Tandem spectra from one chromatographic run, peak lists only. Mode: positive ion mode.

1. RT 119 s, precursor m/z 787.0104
ProductMz | rel. int. %
----- | -----
473.2650 | 22
532.3394 | 100
533.3453 | 5
787.0056 | 33

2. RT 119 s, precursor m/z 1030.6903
ProductMz | rel. int. %
----- | -----
473.2647 | 1
510.3552 | 6
532.3403 | 3
533.3463 | 1
775.9990 | 1
1019.7001 | 13
1020.6768 | 1
1020.7158 | 2
1027.3732 | 1
1027.6917 | 1
1030.6857 | 100

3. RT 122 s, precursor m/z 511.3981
ProductMz | rel. int. %
----- | -----
86.0979 | 5
104.1076 | 25
105.1107 | 8
124.9998 | 8
184.0731 | 100
185.0760 | 37
258.1102 | 3
328.2925 | 9
434.2741 | 4
493.3475 | 74
509.7281 | 7

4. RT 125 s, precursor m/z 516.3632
ProductMz | rel. int. %
----- | -----
104.1083 | 3
161.0202 | 1
327.2896 | 2
333.2988 | 2
413.2701 | 4
419.3773 | 1
457.2912 | 25
499.3712 | 1
514.7269 | 1
516.3642 | 100

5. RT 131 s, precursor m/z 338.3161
ProductMz | rel. int. %
----- | -----
59.0628 | 100
60.0658 | 9
60.0835 | 15
279.1578 | 3
320.2988 | 5
321.1806 | 3
338.3148 | 29

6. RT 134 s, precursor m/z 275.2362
ProductMz | rel. int. %
----- | -----
107.0510 | 50
135.0803 | 100
149.0979 | 6
163.1118 | 88
177.1303 | 9
191.1418 | 22
205.1575 | 23
275.2383 | 56

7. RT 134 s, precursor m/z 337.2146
ProductMz | rel. int. %
----- | -----
59.0632 | 100
67.0567 | 3
109.1047 | 3
119.0804 | 4
135.1135 | 3
161.1360 | 3
245.2266 | 7
279.0856 | 4
279.1021 | 7
281.2097 | 5
296.1992 | 21
319.2117 | 5
337.2137 | 74

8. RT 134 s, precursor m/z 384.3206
ProductMz | rel. int. %
----- | -----
59.0629 | 61
102.0930 | 8
109.1016 | 12
116.0572 | 10
136.0807 | 11
146.1082 | 11
147.1143 | 10
163.1086 | 24
179.9957 | 16
191.1726 | 8
193.2007 | 10
206.1539 | 8
275.2362 | 19
288.9419 | 10
293.2439 | 13
301.1499 | 26
302.1449 | 100
302.1638 | 16
302.2125 | 72
302.2267 | 39
326.2033 | 10
326.3219 | 14
331.2870 | 17
349.3114 | 93
349.3313 | 18
366.2791 | 25
367.3205 | 61
367.3682 | 39

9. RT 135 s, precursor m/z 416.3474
ProductMz | rel. int. %
----- | -----
59.0628 | 31
279.2137 | 2
295.1939 | 17
296.1973 | 42
297.1895 | 3
297.2788 | 11
356.2111 | 3
356.2350 | 6
356.2644 | 2
381.3243 | 4
399.3067 | 3
416.3508 | 100

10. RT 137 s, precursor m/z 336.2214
ProductMz | rel. int. %
----- | -----
295.1949 | 100
319.2672 | 8
319.2939 | 4
336.2172 | 11

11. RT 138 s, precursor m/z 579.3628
ProductMz | rel. int. %
----- | -----
301.1407 | 100
301.2111 | 9
579.3624 | 12

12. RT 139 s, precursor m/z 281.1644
ProductMz | rel. int. %
----- | -----
121.0303 | 5
149.0231 | 57
150.0262 | 81
151.0279 | 100
205.0846 | 4
206.0874 | 8
207.0917 | 19
281.1666 | 22

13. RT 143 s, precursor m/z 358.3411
ProductMz | rel. int. %
----- | -----
59.0625 | 11
229.0402 | 6
256.9667 | 32
341.0928 | 100
341.2326 | 4
341.3093 | 4

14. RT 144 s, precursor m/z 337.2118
ProductMz | rel. int. %
----- | -----
59.0638 | 100
310.3159 | 5
337.2159 | 98

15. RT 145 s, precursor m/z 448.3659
ProductMz | rel. int. %
----- | -----
59.0634 | 26
201.1649 | 2
225.1818 | 1
279.1585 | 1
388.2333 | 11
413.2812 | 2
413.3022 | 7
431.2714 | 2
448.3684 | 100

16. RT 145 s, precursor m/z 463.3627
ProductMz | rel. int. %
----- | -----
88.1126 | 10
286.2529 | 3
301.1365 | 6
403.2128 | 92
428.3189 | 4
463.3622 | 100

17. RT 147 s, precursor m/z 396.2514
ProductMz | rel. int. %
----- | -----
96.9917 | 7
118.1235 | 9
135.0839 | 3
140.1398 | 3
141.1491 | 3
177.1611 | 4
194.0894 | 4
209.1183 | 25
237.0658 | 4
237.1120 | 3
238.1149 | 15
269.2341 | 10
295.1964 | 14
295.2113 | 4
295.2250 | 4
305.2453 | 4
336.1801 | 27
336.2008 | 10
353.3535 | 5
354.2283 | 4
355.2291 | 7
360.3432 | 15
361.2586 | 7
361.3069 | 9
379.2389 | 9
379.2887 | 18
379.3165 | 4
396.2547 | 100

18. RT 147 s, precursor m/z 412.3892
ProductMz | rel. int. %
----- | -----
59.0639 | 26
354.3385 | 2
371.2296 | 2
376.3201 | 52
394.3709 | 2
412.3888 | 100

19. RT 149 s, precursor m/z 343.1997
ProductMz | rel. int. %
----- | -----
88.1122 | 9
105.0364 | 3
110.1106 | 4
121.0968 | 3
163.0760 | 12
282.2790 | 3
290.2897 | 5
301.1311 | 3
301.1468 | 21
302.1422 | 86
308.3062 | 4
325.1955 | 10
326.1723 | 6
326.3168 | 33
343.2013 | 100

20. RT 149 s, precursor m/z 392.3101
ProductMz | rel. int. %
----- | -----
57.0750 | 4
71.0896 | 6
95.0882 | 7
114.0912 | 4
121.1014 | 4
122.0336 | 5
149.0247 | 100
150.0273 | 43
167.0293 | 8
168.0370 | 6
175.1492 | 3
189.1664 | 3
262.1546 | 3
279.1587 | 3
279.1752 | 4
280.1559 | 7
294.2128 | 4
301.2868 | 16
319.2972 | 21
336.3322 | 39
337.3019 | 8
354.3188 | 9
354.3435 | 4
357.2887 | 7
374.2887 | 5
375.2013 | 4

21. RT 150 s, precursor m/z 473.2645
ProductMz | rel. int. %
----- | -----
59.0644 | 35
85.0274 | 8
119.0337 | 8
294.2035 | 6
301.1465 | 47
354.2272 | 33
354.2478 | 20
361.1891 | 7
361.2025 | 13
413.2134 | 29
413.2585 | 100
413.2786 | 7
438.3439 | 15
455.1599 | 30
456.2522 | 23

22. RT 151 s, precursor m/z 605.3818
ProductMz | rel. int. %
----- | -----
301.1387 | 42
321.2123 | 4
322.2119 | 6
327.2274 | 78
442.3542 | 3
542.2377 | 3
544.1673 | 3
547.3510 | 3
605.3894 | 100

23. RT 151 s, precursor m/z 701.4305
ProductMz | rel. int. %
----- | -----
265.1771 | 1
345.1978 | 2
371.2067 | 1
371.2287 | 4
376.3039 | 1
376.3268 | 2
419.1874 | 1
641.4074 | 6
641.4304 | 6
659.3013 | 2
660.2990 | 22
684.5126 | 2
701.4329 | 100

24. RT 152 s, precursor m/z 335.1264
ProductMz | rel. int. %
----- | -----
84.0816 | 1
91.0573 | 2
121.0415 | 1
149.0232 | 5
149.0318 | 1
149.0411 | 1
149.0584 | 2
157.1037 | 1
164.0844 | 1
233.1197 | 1
252.1310 | 1
317.1836 | 5
318.2906 | 1
335.1251 | 100

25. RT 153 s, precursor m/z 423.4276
ProductMz | rel. int. %
----- | -----
58.0719 | 2
140.1421 | 9
145.1050 | 4
214.9974 | 1
251.0463 | 1
321.2028 | 10
321.2310 | 1
322.2137 | 34
363.1698 | 2
363.2487 | 2
365.2165 | 3
378.2537 | 4
382.2382 | 4
405.3537 | 8
406.3019 | 1
423.4312 | 100

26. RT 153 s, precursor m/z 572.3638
ProductMz | rel. int. %
----- | -----
86.0996 | 1
104.1072 | 3
270.2920 | 1
294.2138 | 2
299.1429 | 1
325.2174 | 1
367.3153 | 3
425.3218 | 8
513.3020 | 37
555.4346 | 2
572.3644 | 100

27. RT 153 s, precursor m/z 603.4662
ProductMz | rel. int. %
----- | -----
301.1443 | 15
321.2094 | 49
321.2287 | 31
542.2086 | 12
542.2299 | 8
543.2081 | 4
567.3347 | 8
603.4679 | 100

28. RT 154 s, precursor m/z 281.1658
ProductMz | rel. int. %
----- | -----
121.0280 | 5
122.0329 | 4
149.0232 | 63
150.0255 | 98
151.0282 | 100
206.0909 | 8
207.0920 | 22
281.1655 | 25

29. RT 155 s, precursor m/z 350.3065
ProductMz | rel. int. %
----- | -----
59.0668 | 11
71.0636 | 11
83.0879 | 14
84.0861 | 36
98.9852 | 7
105.0736 | 8
116.0511 | 16
130.1165 | 8
135.0758 | 4
147.1183 | 9
149.0212 | 9
151.1005 | 18
297.9175 | 26
305.2856 | 13
308.2088 | 7
314.2807 | 26
314.9316 | 26
315.2678 | 10
315.2824 | 33
333.1804 | 14
333.2858 | 100
333.3030 | 57

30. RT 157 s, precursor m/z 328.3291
ProductMz | rel. int. %
----- | -----
59.0630 | 40
229.0985 | 4
269.1556 | 4
270.2764 | 6
275.2730 | 4
280.3034 | 6
292.2963 | 6
293.2420 | 3
293.2804 | 4
310.3117 | 100
311.2908 | 24

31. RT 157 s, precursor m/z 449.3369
ProductMz | rel. int. %
----- | -----
59.0636 | 100
88.1186 | 7
121.0309 | 8
171.1452 | 28
328.9769 | 9
389.2518 | 19

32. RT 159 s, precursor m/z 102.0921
ProductMz | rel. int. %
----- | -----
60.0478 | 100
60.0834 | 28
102.0930 | 56

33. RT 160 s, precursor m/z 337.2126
ProductMz | rel. int. %
----- | -----
59.0631 | 100
279.1010 | 5
319.2859 | 4
320.3085 | 4
337.2125 | 78

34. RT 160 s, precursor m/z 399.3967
ProductMz | rel. int. %
----- | -----
59.0648 | 14
93.0671 | 9
102.0647 | 5
135.1227 | 14
149.1334 | 6
175.0198 | 12
177.1046 | 7
180.9847 | 5
199.0775 | 21
238.1615 | 8
256.9597 | 22
272.2425 | 15
296.2899 | 9
299.1578 | 31
301.2889 | 9
317.1144 | 56
319.2912 | 7
319.3101 | 5
336.3238 | 44
338.9652 | 39
340.2691 | 5
341.1809 | 12
354.3361 | 100
364.3152 | 19
381.3122 | 28
382.2943 | 8
382.3133 | 19
399.3939 | 81

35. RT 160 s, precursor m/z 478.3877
ProductMz | rel. int. %
----- | -----
88.1130 | 100
102.1303 | 9
125.1066 | 16
167.9929 | 9
177.1572 | 9
418.1844 | 7
443.2429 | 4
461.3738 | 40
461.4020 | 8

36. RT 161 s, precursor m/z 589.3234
ProductMz | rel. int. %
----- | -----
59.0638 | 12
527.2330 | 8
528.9894 | 6
589.3232 | 100

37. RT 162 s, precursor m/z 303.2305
ProductMz | rel. int. %
----- | -----
95.0833 | 4
107.0518 | 5
109.1009 | 4
117.0651 | 4
121.0288 | 52
121.0971 | 4
131.0776 | 7
135.0846 | 15
149.0599 | 100
149.0986 | 14
165.0928 | 12
177.0903 | 25
186.1195 | 7
191.1041 | 23
201.1315 | 7
203.1366 | 6
204.1826 | 6
205.1205 | 7
220.9726 | 8
229.1535 | 26
247.1726 | 3
262.1306 | 6
268.2074 | 6
285.2159 | 9

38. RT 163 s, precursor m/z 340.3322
ProductMz | rel. int. %
----- | -----
59.0629 | 100
121.0623 | 4
149.1434 | 7
150.0900 | 3
197.0628 | 4
239.0998 | 3
282.2720 | 10
287.2825 | 4
305.2779 | 6
312.3230 | 3
322.2865 | 4
322.3283 | 5
322.3461 | 27
323.1676 | 5
323.1993 | 4
323.2617 | 5
323.2917 | 14
340.3289 | 66

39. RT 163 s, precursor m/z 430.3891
ProductMz | rel. int. %
----- | -----
311.2927 | 58
430.3855 | 100

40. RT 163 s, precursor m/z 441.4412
ProductMz | rel. int. %
----- | -----
59.0641 | 14
88.1138 | 89
89.1140 | 3
141.0975 | 3
310.3158 | 4
321.2058 | 32
321.2334 | 3
354.3458 | 3
381.2171 | 3
381.2400 | 24
381.2661 | 4
381.2756 | 7
383.3028 | 30
441.4464 | 100

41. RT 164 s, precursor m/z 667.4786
ProductMz | rel. int. %
----- | -----
177.1156 | 12
337.2869 | 17
345.3065 | 22
345.3287 | 17
347.3014 | 6
354.3325 | 9
555.2445 | 41
555.2748 | 16
557.2455 | 16
607.2178 | 51
607.2735 | 11
658.9781 | 18
667.4755 | 100

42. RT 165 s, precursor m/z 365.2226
ProductMz | rel. int. %
----- | -----
58.0689 | 2
140.1427 | 2
152.1034 | 1
208.0757 | 2
209.0584 | 1
223.0894 | 2
224.0680 | 1
225.0786 | 1
235.0845 | 5
236.0734 | 2
238.0756 | 5
251.0806 | 19
252.0889 | 21
253.0974 | 22
265.0984 | 2
266.0999 | 4
320.2897 | 1
348.3196 | 5
350.1855 | 2
350.2061 | 4
365.2216 | 100

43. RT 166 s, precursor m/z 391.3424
ProductMz | rel. int. %
----- | -----
71.0867 | 3
149.0227 | 100
167.0324 | 13
279.1577 | 8
391.3411 | 4

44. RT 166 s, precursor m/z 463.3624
ProductMz | rel. int. %
----- | -----
59.0650 | 2
88.1135 | 11
111.0945 | 2
281.1449 | 1
301.1480 | 1
342.0216 | 2
389.2441 | 2
401.2621 | 2
401.2730 | 4
403.2026 | 1
403.2321 | 2
403.3259 | 2
430.0758 | 3
463.3622 | 100

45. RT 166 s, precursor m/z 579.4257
ProductMz | rel. int. %
----- | -----
301.1405 | 100
570.9224 | 4
579.4255 | 41

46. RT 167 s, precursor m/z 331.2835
ProductMz | rel. int. %
----- | -----
57.0730 | 12
59.0637 | 10
69.0731 | 6
88.1090 | 10
91.0555 | 41
92.0616 | 21
95.0870 | 9
98.9852 | 30
149.0211 | 74
150.0272 | 51
150.1312 | 4
166.1265 | 4
176.9931 | 3
206.0867 | 10
206.0990 | 21
239.2389 | 50
240.0756 | 5
271.2804 | 6
313.2709 | 71
313.3244 | 24
314.1508 | 100
314.2083 | 15
314.2762 | 14

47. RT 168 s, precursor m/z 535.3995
ProductMz | rel. int. %
----- | -----
87.0464 | 1
89.0609 | 5
124.0804 | 1
133.0855 | 5
155.1803 | 1
175.0993 | 1
177.1085 | 4
199.1282 | 2
221.1326 | 2
256.2977 | 10
257.3010 | 11
265.1663 | 2
309.1894 | 2
313.3107 | 2
357.3629 | 1
394.3289 | 2
394.3455 | 3
403.2084 | 1
406.2422 | 3
414.7570 | 2
475.2256 | 1
475.3287 | 1
475.4057 | 1
477.2956 | 2
482.8559 | 1
518.3795 | 3
526.8896 | 29
535.3947 | 100

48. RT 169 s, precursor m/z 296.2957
ProductMz | rel. int. %
----- | -----
121.0296 | 4
149.0235 | 100
205.0852 | 18
279.1592 | 21
296.2943 | 23

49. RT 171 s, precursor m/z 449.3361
ProductMz | rel. int. %
----- | -----
59.0638 | 34
74.0979 | 2
149.0549 | 4
345.1804 | 3
449.3399 | 100

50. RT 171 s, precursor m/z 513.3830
ProductMz | rel. int. %
----- | -----
59.0629 | 5
88.1150 | 2
89.0570 | 4
124.0807 | 1
133.0823 | 5
133.0913 | 2
177.1142 | 5
199.1260 | 3
221.1390 | 4
240.2399 | 8
269.2757 | 3
311.1461 | 1
313.3138 | 3
363.7860 | 2
379.1609 | 11
379.2710 | 4
379.2925 | 2
384.2496 | 2
385.8006 | 2
392.7396 | 3
392.7681 | 4
397.2451 | 3
453.1977 | 20
453.2404 | 4
496.3595 | 11
503.3043 | 5
504.8722 | 44
513.3882 | 100

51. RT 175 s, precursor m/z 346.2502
ProductMz | rel. int. %
----- | -----
98.9860 | 19
174.9926 | 8
176.9948 | 1
247.2465 | 4
251.0009 | 2
252.9942 | 4
297.1790 | 3
297.2836 | 13
311.2123 | 3
328.3166 | 4
329.0052 | 22
329.0886 | 6
329.2379 | 2
329.2541 | 2
346.2501 | 100

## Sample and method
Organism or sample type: Mus musculus
Run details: treatment: high-fat diet plus streptozotocin, diet reversed to control; material: dorsal root ganglia; time: 24 weeks of age; strain: C57BL/6
Study: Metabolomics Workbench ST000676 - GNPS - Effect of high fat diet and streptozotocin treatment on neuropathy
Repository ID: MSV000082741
